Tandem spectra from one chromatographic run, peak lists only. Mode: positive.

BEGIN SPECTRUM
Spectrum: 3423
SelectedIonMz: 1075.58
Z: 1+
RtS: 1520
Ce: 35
#	mz	Relative
1	365.29	5
2	405.52	28
3	423.44	95
4	441.33	40
5	537.36	7
6	581.41	71
7	599.24	78
8	605.24	4
9	713.28	8
10	731.42	6
11	748.68	17
12	749.34	4
13	753.45	4
14	766.51	7
15	858.98	5
16	929.18	100
17	971.64	5
18	1001.64	5
END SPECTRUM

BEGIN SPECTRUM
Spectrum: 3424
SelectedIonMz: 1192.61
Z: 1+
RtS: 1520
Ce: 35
#	mz	Relative
1	421.22	25
2	439.38	70
3	456.94	24
4	457.60	34
5	579.12	13
6	597.32	22
7	615.31	100
8	616.37	22
9	631.52	13
10	632.72	20
11	633.52	15
12	634.27	14
13	813.13	21
14	852.60	16
15	879.35	14
16	888.28	13
17	1101.87	29
18	1102.60	13
END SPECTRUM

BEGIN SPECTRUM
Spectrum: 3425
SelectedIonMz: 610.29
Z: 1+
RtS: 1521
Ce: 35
#	mz	Relative
1	174.23	3
2	195.16	14
3	236.21	9
4	365.28	13
5	366.41	5
6	368.25	11
7	395.36	5
8	396.54	9
9	397.30	100
10	398.28	23
11	399.25	3
12	436.25	13
13	448.28	91
14	449.27	23
15	450.29	5
16	577.34	23
17	578.32	7
18	593.43	3
END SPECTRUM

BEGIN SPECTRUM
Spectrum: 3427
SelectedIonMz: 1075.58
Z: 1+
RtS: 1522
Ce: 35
#	mz	Relative
1	405.42	16
2	423.33	82
3	441.37	43
4	580.72	7
5	581.49	67
6	599.34	69
7	605.24	3
8	617.41	4
9	713.34	3
10	731.26	6
11	737.16	9
12	745.05	3
13	748.50	13
14	749.13	16
15	767.05	6
16	780.96	3
17	912.81	4
18	929.10	100
END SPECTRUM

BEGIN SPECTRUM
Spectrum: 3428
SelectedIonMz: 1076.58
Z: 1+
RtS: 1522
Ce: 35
#	mz	Relative
1	365.19	4
2	405.37	15
3	406.51	5
4	423.40	66
5	424.37	14
6	441.32	25
7	442.45	4
8	581.31	48
9	582.38	15
10	599.25	63
11	600.35	10
12	617.09	5
13	737.13	9
14	748.94	18
15	749.88	6
16	767.02	5
17	929.14	100
18	930.17	19
END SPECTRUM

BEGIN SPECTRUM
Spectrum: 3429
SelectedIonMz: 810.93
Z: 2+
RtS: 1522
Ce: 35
#	mz	Relative
1	665.85	16
2	666.59	17
3	680.13	100
4	681.05	10
5	722.46	13
6	723.11	10
7	728.38	9
8	736.41	80
9	737.08	80
10	738.03	8
11	787.83	14
12	788.48	11
13	994.50	10
14	1065.53	12
15	1164.65	25
16	1165.61	17
17	1221.58	16
18	1222.68	8
END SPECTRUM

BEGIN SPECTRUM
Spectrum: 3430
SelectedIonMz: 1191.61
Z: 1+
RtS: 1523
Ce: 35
#	mz	Relative
1	351.17	15
2	395.54	19
3	421.56	27
4	423.32	17
5	424.44	19
6	439.55	18
7	457.41	47
8	597.40	29
9	615.39	63
10	633.51	13
11	703.22	19
12	741.03	15
13	930.19	24
14	1011.23	32
15	1045.31	13
16	1101.68	100
17	1102.58	34
18	1145.01	17
END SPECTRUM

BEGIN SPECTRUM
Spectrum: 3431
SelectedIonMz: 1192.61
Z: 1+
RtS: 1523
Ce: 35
#	mz	Relative
1	423.94	16
2	439.21	57
3	457.05	49
4	571.29	16
5	597.35	34
6	601.99	14
7	615.27	100
8	616.21	51
9	632.95	15
10	679.20	15
11	703.13	20
12	799.49	14
13	813.09	60
14	1060.15	21
15	1101.58	27
16	1102.58	18
17	1129.26	15
18	1145.71	16
END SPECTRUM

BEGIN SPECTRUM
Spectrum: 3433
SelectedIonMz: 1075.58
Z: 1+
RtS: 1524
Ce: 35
#	mz	Relative
1	305.40	2
2	365.43	3
3	393.15	2
4	403.37	2
5	405.31	16
6	423.41	72
7	441.35	24
8	555.26	5
9	581.35	61
10	599.27	66
11	617.34	2
12	634.86	2
13	731.09	8
14	736.96	8
15	748.97	26
16	763.03	2
17	767.00	4
18	929.15	100
END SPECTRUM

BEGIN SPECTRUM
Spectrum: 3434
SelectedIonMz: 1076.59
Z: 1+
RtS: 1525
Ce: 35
#	mz	Relative
1	405.38	12
2	423.37	75
3	424.36	11
4	441.28	34
5	442.26	4
6	581.34	53
7	582.32	15
8	599.20	68
9	600.41	15
10	617.03	6
11	713.35	4
12	737.10	7
13	748.80	24
14	749.69	6
15	766.77	4
16	928.49	4
17	929.20	100
18	930.28	23
END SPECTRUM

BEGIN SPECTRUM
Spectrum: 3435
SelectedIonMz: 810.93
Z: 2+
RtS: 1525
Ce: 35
#	mz	Relative
1	665.89	11
2	666.65	11
3	680.09	53
4	681.08	10
5	722.43	11
6	723.22	9
7	727.67	7
8	736.65	100
9	737.69	19
10	788.21	19
11	793.45	4
12	994.60	4
13	1065.48	8
14	1066.55	5
15	1164.62	19
16	1165.63	11
17	1221.65	9
18	1222.65	6
END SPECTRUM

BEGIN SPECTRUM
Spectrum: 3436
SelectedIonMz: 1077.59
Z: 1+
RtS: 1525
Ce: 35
#	mz	Relative
1	405.43	13
2	406.36	7
3	423.37	71
4	424.38	27
5	441.32	24
6	442.33	7
7	581.35	44
8	582.33	23
9	599.27	54
10	600.32	29
11	731.36	7
12	736.92	11
13	737.98	7
14	748.84	27
15	749.93	10
16	929.11	100
17	930.13	60
18	931.08	9
END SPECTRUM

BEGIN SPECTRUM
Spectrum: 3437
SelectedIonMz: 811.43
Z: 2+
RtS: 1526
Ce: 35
#	mz	Relative
1	665.84	9
2	666.78	11
3	680.09	50
4	681.05	14
5	722.73	21
6	727.59	6
7	736.62	100
8	737.66	21
9	788.12	22
10	789.13	5
11	793.77	7
12	994.49	4
13	1065.47	8
14	1066.56	5
15	1164.57	17
16	1165.59	12
17	1221.54	8
18	1222.65	4
END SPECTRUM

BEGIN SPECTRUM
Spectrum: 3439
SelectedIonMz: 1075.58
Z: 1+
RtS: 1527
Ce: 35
#	mz	Relative
1	405.45	27
2	411.45	9
3	423.36	100
4	441.30	26
5	483.50	4
6	545.51	3
7	555.46	5
8	581.36	62
9	599.41	65
10	731.29	6
11	737.16	6
12	748.67	23
13	749.31	16
14	767.09	5
15	928.63	15
16	929.24	87
17	969.35	7
18	997.89	6
END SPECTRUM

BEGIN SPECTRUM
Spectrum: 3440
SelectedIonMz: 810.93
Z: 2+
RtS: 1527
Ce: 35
#	mz	Relative
1	456.10	4
2	665.89	12
3	666.59	10
4	680.05	58
5	681.01	6
6	722.37	12
7	723.07	9
8	727.60	5
9	736.64	100
10	737.57	18
11	788.12	16
12	793.37	5
13	1065.58	9
14	1066.51	4
15	1164.62	20
16	1165.65	8
17	1166.62	4
18	1221.66	8
END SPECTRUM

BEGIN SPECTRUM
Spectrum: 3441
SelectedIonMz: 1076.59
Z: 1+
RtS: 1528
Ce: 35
#	mz	Relative
1	405.41	11
2	423.28	50
3	424.46	16
4	441.27	28
5	442.23	14
6	555.78	3
7	580.80	3
8	581.47	35
9	582.38	15
10	599.24	62
11	600.33	19
12	730.92	3
13	737.11	11
14	748.80	21
15	749.78	6
16	766.83	9
17	929.12	100
18	930.20	21
END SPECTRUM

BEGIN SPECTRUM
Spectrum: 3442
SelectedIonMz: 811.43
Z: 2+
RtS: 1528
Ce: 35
#	mz	Relative
1	666.14	15
2	680.13	51
3	681.09	13
4	722.66	19
5	727.74	7
6	736.65	100
7	737.57	21
8	788.12	20
9	789.10	6
10	793.18	6
11	994.48	5
12	1065.56	7
13	1066.56	6
14	1164.59	21
15	1165.63	13
16	1166.66	4
17	1221.60	8
18	1222.62	8
END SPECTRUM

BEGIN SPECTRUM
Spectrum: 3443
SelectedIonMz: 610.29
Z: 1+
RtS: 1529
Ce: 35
#	mz	Relative
1	195.07	13
2	236.18	9
3	348.37	3
4	365.35	15
5	366.41	3
6	368.30	8
7	395.30	4
8	397.19	100
9	398.34	22
10	399.41	4
11	434.29	3
12	436.31	8
13	437.33	3
14	448.25	92
15	449.33	24
16	577.33	24
17	578.36	8
18	592.38	3
END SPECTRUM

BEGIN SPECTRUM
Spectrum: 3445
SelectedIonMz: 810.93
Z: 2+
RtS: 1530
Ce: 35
#	mz	Relative
1	666.09	17
2	667.12	6
3	679.85	31
4	680.62	27
5	722.63	18
6	727.65	5
7	736.66	100
8	737.61	17
9	787.88	8
10	788.60	7
11	793.22	6
12	794.24	4
13	994.44	7
14	1065.51	8
15	1066.52	5
16	1164.62	18
17	1165.61	10
18	1221.65	8
END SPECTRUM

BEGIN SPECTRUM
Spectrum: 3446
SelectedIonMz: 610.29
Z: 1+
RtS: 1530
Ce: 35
#	mz	Relative
1	174.16	3
2	195.10	17
3	236.20	5
4	365.44	12
5	366.34	5
6	368.26	10
7	395.25	4
8	397.24	100
9	398.34	24
10	399.42	4
11	434.23	3
12	436.24	11
13	448.27	98
14	449.26	22
15	450.31	3
16	577.29	22
17	578.33	9
18	592.27	4
END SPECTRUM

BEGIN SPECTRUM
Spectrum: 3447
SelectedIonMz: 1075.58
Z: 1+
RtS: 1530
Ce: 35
#	mz	Relative
1	393.58	12
2	405.54	14
3	421.76	12
4	423.46	73
5	441.35	42
6	555.07	18
7	573.88	11
8	581.49	62
9	599.23	100
10	599.86	11
11	616.88	21
12	731.43	25
13	746.33	13
14	748.78	26
15	928.21	19
16	929.04	82
17	929.70	13
18	970.33	35
END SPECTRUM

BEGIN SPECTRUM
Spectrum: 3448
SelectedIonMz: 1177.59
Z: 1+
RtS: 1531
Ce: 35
#	mz	Relative
1	339.55	18
2	365.56	11
3	405.43	32
4	423.29	52
5	424.44	8
6	581.55	100
7	599.40	64
8	617.40	12
9	641.17	18
10	676.97	6
11	799.42	11
12	817.36	6
13	834.61	11
14	949.42	6
15	1014.93	34
16	1015.57	9
17	1081.41	8
18	1082.65	10
END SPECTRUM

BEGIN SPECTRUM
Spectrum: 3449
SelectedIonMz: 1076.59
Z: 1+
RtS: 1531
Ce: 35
#	mz	Relative
1	323.32	12
2	406.04	11
3	423.44	59
4	424.25	7
5	441.32	47
6	453.04	8
7	581.49	55
8	582.49	23
9	590.03	10
10	598.74	27
11	599.45	77
12	600.34	24
13	748.78	34
14	766.63	13
15	780.72	11
16	929.17	100
17	930.26	62
18	966.61	54
END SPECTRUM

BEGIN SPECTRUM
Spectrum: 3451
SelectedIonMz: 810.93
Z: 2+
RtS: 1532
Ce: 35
#	mz	Relative
1	666.20	15
2	680.11	56
3	681.01	10
4	722.44	9
5	723.10	13
6	727.78	7
7	736.65	100
8	737.58	25
9	787.87	12
10	788.58	11
11	793.20	8
12	994.48	5
13	1065.48	9
14	1164.62	19
15	1165.61	10
16	1166.69	5
17	1221.69	8
18	1222.64	6
END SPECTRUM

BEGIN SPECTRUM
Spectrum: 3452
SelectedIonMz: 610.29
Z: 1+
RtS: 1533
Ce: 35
#	mz	Relative
1	174.24	4
2	195.16	14
3	236.16	7
4	365.27	13
5	366.26	5
6	368.31	6
7	380.30	3
8	395.34	4
9	396.53	8
10	397.30	100
11	398.29	22
12	399.34	4
13	436.23	14
14	448.27	99
15	449.28	22
16	450.25	4
17	577.33	25
18	578.26	8
END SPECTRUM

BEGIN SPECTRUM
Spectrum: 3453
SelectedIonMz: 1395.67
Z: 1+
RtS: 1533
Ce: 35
#	mz	Relative
1	411.49	14
2	421.52	15
3	453.39	8
4	457.43	17
5	469.36	7
6	481.64	10
7	552.94	5
8	579.72	40
9	597.25	42
10	615.30	100
11	633.49	7
12	859.31	8
13	1107.28	3
14	1213.68	7
15	1233.16	9
16	1359.35	7
END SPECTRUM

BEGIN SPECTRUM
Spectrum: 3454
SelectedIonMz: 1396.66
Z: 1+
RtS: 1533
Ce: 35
#	mz	Relative
1	421.35	24
2	439.33	100
3	440.54	25
4	457.14	20
5	579.52	11
6	597.43	43
7	598.40	12
8	614.94	36
9	615.55	43
10	617.26	8
11	632.86	61
12	633.77	20
13	651.98	10
14	812.97	15
15	836.55	14
16	877.62	7
17	980.81	11
18	1214.00	17
END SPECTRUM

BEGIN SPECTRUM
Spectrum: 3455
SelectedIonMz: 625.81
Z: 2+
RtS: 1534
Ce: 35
#	mz	Relative
1	195.15	4
2	363.30	3
3	381.10	10
4	382.24	4
5	395.35	18
6	396.50	4
7	411.38	2
8	413.27	54
9	414.39	10
10	415.44	3
11	436.24	3
12	448.42	2
13	593.41	15
14	594.51	6
15	607.33	100
16	608.34	40
17	609.41	6
18	829.16	10
END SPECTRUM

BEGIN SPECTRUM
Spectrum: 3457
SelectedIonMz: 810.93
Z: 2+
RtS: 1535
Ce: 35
#	mz	Relative
1	666.09	20
2	667.09	5
3	679.83	38
4	680.58	32
5	681.46	5
6	722.66	13
7	727.70	6
8	736.65	100
9	737.55	21
10	788.12	17
11	793.20	7
12	793.88	5
13	1065.48	8
14	1164.60	21
15	1165.63	14
16	1166.67	5
17	1221.58	9
18	1222.61	8
END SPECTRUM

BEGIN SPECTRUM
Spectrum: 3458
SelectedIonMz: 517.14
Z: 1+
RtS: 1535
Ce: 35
#	mz	Relative
1	269.15	100
2	270.25	17
3	431.19	13
4	432.30	4
5	473.10	3
6	499.05	6
7	500.12	2
END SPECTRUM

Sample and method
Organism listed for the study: Glycine max
Mass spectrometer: LTQ-FT (Thermo Fisher Scientific)
Run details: organism: Glycine max; cultivar: Tanbakuro; tissue: green seed
Dataset: Comparison of seed metabolites among soybean varieties
